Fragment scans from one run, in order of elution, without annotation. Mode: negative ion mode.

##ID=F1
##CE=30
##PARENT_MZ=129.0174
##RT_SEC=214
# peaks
61.9866 → 79 / 85.0276 → 168 / 86.0594 → 43 / 88.0385 → 999 /
101.0225 → 42 / 112.0384 → 30 / 129.0174 → 69

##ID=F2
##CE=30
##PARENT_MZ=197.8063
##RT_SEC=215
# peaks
103.9182 → 35 / 160.8403 → 306 / 162.8373 → 825 / 197.8064 → 999

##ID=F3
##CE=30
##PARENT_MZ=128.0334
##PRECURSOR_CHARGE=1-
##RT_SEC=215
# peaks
82.0279 → 24 / 85.0276 → 115 / 101.0224 → 34 / 128.0334 → 999

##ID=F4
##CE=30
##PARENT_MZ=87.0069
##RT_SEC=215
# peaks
58.1643 → 20 / 59.0119 → 31 / 67.5067 → 330 / 69.2845 → 19 /
79.4541 → 18 / 87.0069 → 999

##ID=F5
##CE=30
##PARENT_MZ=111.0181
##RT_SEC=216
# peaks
67.0170 → 9 / 67.0282 → 9 / 68.0122 → 10 / 78.9572 → 10 /
83.0114 → 7 / 85.0194 → 7 / 111.0181 → 999

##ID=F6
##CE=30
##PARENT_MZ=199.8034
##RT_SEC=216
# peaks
66.0331 → 55 / 82.0280 → 132 / 103.9181 → 28 / 110.0228 → 373 /
110.9682 → 39 / 122.0228 → 39 / 140.0334 → 41 / 156.0641 → 20 /
162.8373 → 627 / 164.8344 → 579 / 199.8034 → 999

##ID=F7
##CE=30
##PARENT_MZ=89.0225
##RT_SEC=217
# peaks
60.9913 → 191 / 71.0120 → 27 / 87.0068 → 21 / 89.0225 → 999

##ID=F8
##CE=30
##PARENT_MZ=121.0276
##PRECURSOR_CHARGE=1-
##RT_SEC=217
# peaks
61.9866 → 17 / 66.0330 → 12 / 94.0279 → 188 / 108.0197 → 12 /
121.0276 → 999

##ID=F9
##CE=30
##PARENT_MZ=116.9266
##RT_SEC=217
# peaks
59.0121 → 27 / 72.0074 → 32 / 73.0277 → 611 / 74.0230 → 47 /
99.0069 → 51 / 99.9240 → 120 / 116.9266 → 999

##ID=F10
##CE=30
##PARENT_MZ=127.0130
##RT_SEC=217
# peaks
82.0278 → 170 / 83.0483 → 52 / 84.0434 → 73 / 127.0129 → 999

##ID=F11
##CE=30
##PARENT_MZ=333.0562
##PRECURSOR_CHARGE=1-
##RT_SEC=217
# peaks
88.9862 → 469 / 89.0225 → 999 / 110.0229 → 51 / 148.9078 → 47 /
200.0547 → 53 / 220.9294 → 98 / 243.0610 → 193

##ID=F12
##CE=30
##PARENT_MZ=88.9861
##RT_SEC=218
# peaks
57.0481 → 32 / 60.9913 → 999 / 71.0120 → 182 / 87.0069 → 41 /
88.9862 → 619

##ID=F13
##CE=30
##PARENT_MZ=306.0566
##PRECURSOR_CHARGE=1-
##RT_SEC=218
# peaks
61.9866 → 999 / 128.0333 → 43 / 143.0442 → 68

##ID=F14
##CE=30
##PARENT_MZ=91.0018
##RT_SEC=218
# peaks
62.9955 → 999 / 65.0126 → 459 / 71.0330 → 258

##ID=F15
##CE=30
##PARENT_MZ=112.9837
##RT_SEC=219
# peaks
68.9939 → 999 / 69.0328 → 178 / 71.0118 → 32 / 85.0277 → 137 /
112.9835 → 73

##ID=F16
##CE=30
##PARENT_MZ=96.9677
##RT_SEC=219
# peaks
78.9572 → 999 / 96.9678 → 188

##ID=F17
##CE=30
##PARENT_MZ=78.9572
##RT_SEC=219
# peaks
63.9607 → 18 / 78.9572 → 999

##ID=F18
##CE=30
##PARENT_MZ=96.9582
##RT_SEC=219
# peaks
78.9572 → 999 / 96.9582 → 362

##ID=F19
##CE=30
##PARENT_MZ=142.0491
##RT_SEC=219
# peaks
71.0118 → 46 / 99.0432 → 102 / 125.0593 → 66 / 133.8686 → 46 /
142.0490 → 999

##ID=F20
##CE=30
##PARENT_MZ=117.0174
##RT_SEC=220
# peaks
59.0122 → 39 / 67.9745 → 67 / 72.0072 → 56 / 73.0277 → 999 /
74.0230 → 85 / 74.0309 → 38 / 99.0068 → 83 / 99.9238 → 207 /
117.0174 → 246

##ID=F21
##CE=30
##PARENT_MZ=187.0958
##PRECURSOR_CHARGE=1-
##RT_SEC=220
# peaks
59.0119 → 64 / 61.9866 → 130 / 69.0933 → 60 / 78.9572 → 50 /
97.0637 → 56 / 99.9240 → 133 / 115.9186 → 62 / 116.9263 → 49 /
125.0953 → 999 / 125.8712 → 137 / 126.0986 → 63 / 141.8663 → 642 /
143.8969 → 41 / 157.8613 → 97 / 159.8770 → 385 / 169.0850 → 42 /
187.0958 → 764

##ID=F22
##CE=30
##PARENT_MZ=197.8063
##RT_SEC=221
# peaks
103.9182 → 39 / 160.8403 → 305 / 162.8373 → 866 / 197.8064 → 999

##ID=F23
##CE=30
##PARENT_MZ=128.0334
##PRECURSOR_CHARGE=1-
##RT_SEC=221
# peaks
82.0279 → 12 / 85.0276 → 102 / 101.0223 → 43 / 116.0064 → 5 /
128.0334 → 999

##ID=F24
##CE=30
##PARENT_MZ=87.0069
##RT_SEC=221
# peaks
59.0120 → 28 / 77.8975 → 19 / 87.0069 → 999

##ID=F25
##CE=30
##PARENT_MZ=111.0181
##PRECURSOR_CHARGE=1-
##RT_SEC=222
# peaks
67.0175 → 5 / 67.0283 → 9 / 68.0123 → 11 / 69.0329 → 5 /
87.8620 → 6 / 111.0181 → 999

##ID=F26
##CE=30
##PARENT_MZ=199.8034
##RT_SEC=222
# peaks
66.0332 → 61 / 82.0280 → 159 / 88.9862 → 26 / 103.9184 → 26 /
110.0229 → 466 / 110.9680 → 38 / 111.0262 → 18 / 122.0228 → 52 /
140.0335 → 50 / 156.0648 → 19 / 162.8373 → 586 / 164.8344 → 512 /
199.8034 → 999

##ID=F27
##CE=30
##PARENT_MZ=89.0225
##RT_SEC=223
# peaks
60.9913 → 189 / 67.9184 → 77 / 71.0119 → 42 / 87.0067 → 9 /
89.0225 → 999

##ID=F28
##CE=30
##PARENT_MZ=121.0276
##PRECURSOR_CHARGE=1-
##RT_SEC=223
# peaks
61.9864 → 13 / 66.0329 → 10 / 94.0280 → 176 / 108.0196 → 13 /
121.0276 → 999

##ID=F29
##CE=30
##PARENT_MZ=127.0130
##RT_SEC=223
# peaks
77.0785 → 39 / 82.0278 → 183 / 84.0438 → 88 / 86.0224 → 49 /
121.9249 → 42 / 127.0129 → 999

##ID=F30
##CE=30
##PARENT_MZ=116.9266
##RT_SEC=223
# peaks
59.0121 → 33 / 72.0073 → 37 / 73.0277 → 576 / 74.0230 → 41 /
74.0309 → 18 / 99.0069 → 50 / 99.9239 → 126 / 116.9266 → 999

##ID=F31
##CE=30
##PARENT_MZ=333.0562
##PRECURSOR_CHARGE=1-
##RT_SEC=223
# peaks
60.9912 → 40 / 88.9861 → 463 / 89.0225 → 999 / 110.0225 → 44 /
148.9076 → 37 / 200.0550 → 44 / 220.9293 → 82 / 243.0605 → 149

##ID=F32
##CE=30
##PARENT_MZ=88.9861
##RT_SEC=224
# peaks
59.0120 → 54 / 60.9913 → 999 / 71.0119 → 180 / 87.0069 → 95 /
88.9861 → 573

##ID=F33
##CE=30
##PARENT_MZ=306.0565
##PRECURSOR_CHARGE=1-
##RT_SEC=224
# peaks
61.9866 → 999 / 143.0445 → 45

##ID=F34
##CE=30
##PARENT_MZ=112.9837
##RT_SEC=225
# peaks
68.9939 → 999 / 69.0328 → 200 / 85.0276 → 115 / 112.9841 → 42

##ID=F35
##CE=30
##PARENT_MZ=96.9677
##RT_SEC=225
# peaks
78.9572 → 999 / 96.9678 → 191

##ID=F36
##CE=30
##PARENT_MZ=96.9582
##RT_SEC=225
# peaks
78.9572 → 999 / 96.9582 → 379

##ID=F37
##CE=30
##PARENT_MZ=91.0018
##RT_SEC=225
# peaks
62.9955 → 999

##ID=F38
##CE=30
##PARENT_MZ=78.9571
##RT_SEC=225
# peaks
63.9608 → 31 / 68.1602 → 42 / 78.9572 → 999

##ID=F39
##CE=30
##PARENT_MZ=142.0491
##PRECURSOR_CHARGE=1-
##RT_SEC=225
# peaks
51.5013 → 44 / 53.2704 → 46 / 66.2197 → 41 / 69.6297 → 43 /
71.0292 → 46 / 99.0434 → 76 / 137.4511 → 44 / 142.0492 → 999

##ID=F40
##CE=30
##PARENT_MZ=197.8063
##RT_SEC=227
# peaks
103.9183 → 38 / 160.8403 → 323 / 162.8373 → 847 / 197.8063 → 999

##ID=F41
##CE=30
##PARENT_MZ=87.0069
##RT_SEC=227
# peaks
59.0120 → 33 / 66.9791 → 13 / 87.0069 → 999

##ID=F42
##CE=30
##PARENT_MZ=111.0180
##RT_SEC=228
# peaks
59.0121 → 8 / 67.0169 → 8 / 67.0283 → 14 / 68.0123 → 8 /
70.0179 → 16 / 111.0181 → 999

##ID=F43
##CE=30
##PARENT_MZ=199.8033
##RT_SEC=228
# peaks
66.0331 → 94 / 82.0280 → 232 / 88.9861 → 27 / 103.9185 → 27 /
110.0229 → 686 / 110.9680 → 54 / 111.0265 → 23 / 122.0229 → 80 /
133.0483 → 22 / 140.0333 → 66 / 156.0647 → 24 / 162.8373 → 643 /
164.8344 → 601 / 199.8034 → 999

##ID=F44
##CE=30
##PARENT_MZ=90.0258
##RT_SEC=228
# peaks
60.9912 → 72 / 61.9946 → 73 / 62.9955 → 41 / 64.9906 → 10 /
88.0102 → 14 / 90.0258 → 999

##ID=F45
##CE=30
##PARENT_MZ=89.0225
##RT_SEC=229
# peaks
60.9913 → 187 / 67.9197 → 80 / 71.0118 → 38 / 87.0067 → 11 /
89.0225 → 999

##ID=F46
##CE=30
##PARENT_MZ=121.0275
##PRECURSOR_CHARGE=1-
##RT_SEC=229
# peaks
61.9865 → 15 / 94.0279 → 186 / 108.0197 → 12 / 121.0276 → 999

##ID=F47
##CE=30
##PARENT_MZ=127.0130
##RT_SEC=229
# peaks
54.9470 → 40 / 82.0278 → 247 / 84.0433 → 92 / 127.0131 → 999

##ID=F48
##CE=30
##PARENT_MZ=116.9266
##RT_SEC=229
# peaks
59.0121 → 29 / 72.0074 → 26 / 73.0277 → 592 / 74.0229 → 50 /
74.0309 → 26 / 99.0068 → 67 / 99.9239 → 125 / 116.9266 → 999

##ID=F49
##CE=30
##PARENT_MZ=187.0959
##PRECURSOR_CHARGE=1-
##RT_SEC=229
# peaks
59.0122 → 97 / 61.9866 → 122 / 97.0636 → 63 / 99.9240 → 106 /
115.9186 → 67 / 116.9263 → 50 / 125.0953 → 999 / 125.8711 → 109 /
126.0986 → 69 / 141.8663 → 598 / 157.8610 → 116 / 159.8771 → 376 /
169.0849 → 55 / 187.0957 → 871

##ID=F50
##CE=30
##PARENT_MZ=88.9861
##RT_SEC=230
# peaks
59.0120 → 44 / 60.9913 → 999 / 71.0119 → 135 / 87.0068 → 120 /
88.9861 → 535

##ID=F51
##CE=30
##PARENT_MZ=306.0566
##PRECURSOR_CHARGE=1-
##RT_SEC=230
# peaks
61.9866 → 999 / 143.0443 → 39

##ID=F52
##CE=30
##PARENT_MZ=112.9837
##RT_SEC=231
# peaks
68.9939 → 999 / 69.0328 → 177 / 85.0278 → 166 / 112.9836 → 60

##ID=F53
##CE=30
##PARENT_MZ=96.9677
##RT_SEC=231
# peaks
78.9572 → 999 / 96.9678 → 192

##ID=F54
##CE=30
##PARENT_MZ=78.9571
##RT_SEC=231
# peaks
63.9606 → 27 / 78.9572 → 999

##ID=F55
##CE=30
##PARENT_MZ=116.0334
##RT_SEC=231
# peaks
59.0121 → 44 / 71.0483 → 31 / 72.0435 → 33 / 73.0277 → 999 /
74.0229 → 46 / 88.0384 → 41 / 98.0230 → 42 / 99.0070 → 77 /
99.9239 → 237 / 116.0334 → 138

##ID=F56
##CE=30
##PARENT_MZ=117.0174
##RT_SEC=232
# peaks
59.0120 → 39 / 72.0072 → 56 / 73.0276 → 999 / 74.0229 → 87 /
99.0069 → 96 / 99.9239 → 233 / 117.0174 → 215

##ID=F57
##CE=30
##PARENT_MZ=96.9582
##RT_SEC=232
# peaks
78.9572 → 999 / 96.9582 → 373

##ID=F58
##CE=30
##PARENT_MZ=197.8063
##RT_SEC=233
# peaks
103.9183 → 34 / 160.8403 → 322 / 162.8373 → 837 / 197.8064 → 999

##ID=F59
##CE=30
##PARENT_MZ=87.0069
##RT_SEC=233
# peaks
59.0118 → 39 / 69.3981 → 25 / 69.4015 → 84 / 87.0069 → 999

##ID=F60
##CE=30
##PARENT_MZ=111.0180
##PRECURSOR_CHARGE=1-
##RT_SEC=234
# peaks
67.0280 → 6 / 68.0123 → 11 / 94.0473 → 6 / 111.0181 → 999

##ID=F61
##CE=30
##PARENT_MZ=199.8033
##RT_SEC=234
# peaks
66.0331 → 115 / 82.0280 → 308 / 103.9183 → 27 / 110.0228 → 877 /
110.9680 → 35 / 111.0263 → 39 / 122.0229 → 110 / 133.0486 → 31 /
140.0334 → 88 / 152.0337 → 37 / 156.0647 → 38 / 162.8373 → 649 /
164.8343 → 593 / 199.8034 → 999

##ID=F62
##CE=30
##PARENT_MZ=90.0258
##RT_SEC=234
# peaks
60.9912 → 64 / 61.9947 → 74 / 62.9955 → 19 / 72.0156 → 13 /
90.0259 → 999

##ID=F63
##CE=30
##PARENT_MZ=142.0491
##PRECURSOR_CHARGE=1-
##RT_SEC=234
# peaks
71.0335 → 48 / 71.0485 → 49 / 99.0433 → 85 / 142.0491 → 999

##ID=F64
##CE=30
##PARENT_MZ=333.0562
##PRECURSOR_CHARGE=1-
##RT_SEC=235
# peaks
60.9913 → 32 / 88.9862 → 450 / 89.0225 → 999 / 110.0228 → 45 /
111.0180 → 43 / 148.9079 → 57 / 162.9240 → 44 / 200.0549 → 41 /
200.9873 → 45 / 220.9293 → 107 / 243.0607 → 167

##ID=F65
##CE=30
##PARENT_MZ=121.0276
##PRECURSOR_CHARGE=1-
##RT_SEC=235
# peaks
61.9865 → 18 / 66.0330 → 13 / 94.0280 → 199 / 108.0198 → 11 /
121.0276 → 999

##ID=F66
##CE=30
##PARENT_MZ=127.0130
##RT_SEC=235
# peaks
82.0277 → 166 / 84.0435 → 180 / 127.0130 → 999

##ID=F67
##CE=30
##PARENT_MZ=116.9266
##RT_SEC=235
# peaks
59.0121 → 30 / 72.0071 → 29 / 73.0277 → 610 / 74.0230 → 47 /
99.0068 → 58 / 99.9239 → 156 / 116.9266 → 999

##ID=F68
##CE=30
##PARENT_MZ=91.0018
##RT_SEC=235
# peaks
61.0048 → 509 / 62.9955 → 999 / 69.9098 → 643 / 71.0299 → 601

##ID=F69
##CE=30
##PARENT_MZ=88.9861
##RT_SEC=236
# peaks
59.0123 → 35 / 60.9913 → 999 / 71.0119 → 122 / 87.0069 → 110 /
88.9862 → 549

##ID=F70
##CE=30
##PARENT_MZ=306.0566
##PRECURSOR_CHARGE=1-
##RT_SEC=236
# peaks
61.9866 → 999 / 143.0445 → 36

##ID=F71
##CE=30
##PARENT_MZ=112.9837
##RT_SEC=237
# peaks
68.9939 → 999 / 69.0328 → 186 / 71.0119 → 33 / 85.0276 → 142 /
112.9836 → 58

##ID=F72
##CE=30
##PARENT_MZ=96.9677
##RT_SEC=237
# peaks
78.9572 → 999 / 96.9678 → 183

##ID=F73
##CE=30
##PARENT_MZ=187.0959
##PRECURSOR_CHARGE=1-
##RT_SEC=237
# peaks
59.0121 → 83 / 61.9866 → 91 / 97.0637 → 54 / 99.9239 → 84 /
115.9187 → 54 / 116.9267 → 34 / 125.0952 → 999 / 125.8715 → 88 /
126.0986 → 58 / 141.8663 → 459 / 157.8611 → 55 / 159.8769 → 288 /
169.0854 → 51 / 187.0958 → 758

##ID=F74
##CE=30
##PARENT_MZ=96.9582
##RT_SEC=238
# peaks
78.9572 → 999 / 96.9582 → 395

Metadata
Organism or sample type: Homo sapiens
Preparation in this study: Cell extracts dried and redissolved in 50% acetonitrile; UPLC HSS T3 column, water/acetonitrile with 0.1% formic acid gradient; Q-Exactive Plus, positive and negative ESI separately, m/z 70-1050.
Sample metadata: treatment: nicotinamide 10 mM for 6 h, then pyruvate deprivation; strain: RKO; method: negative mode, HSS T3 reversed phase; time: 72 h pyruvate deprivation; genotype: wild type (negative control shRNA); material: colorectal cancer cells
Study: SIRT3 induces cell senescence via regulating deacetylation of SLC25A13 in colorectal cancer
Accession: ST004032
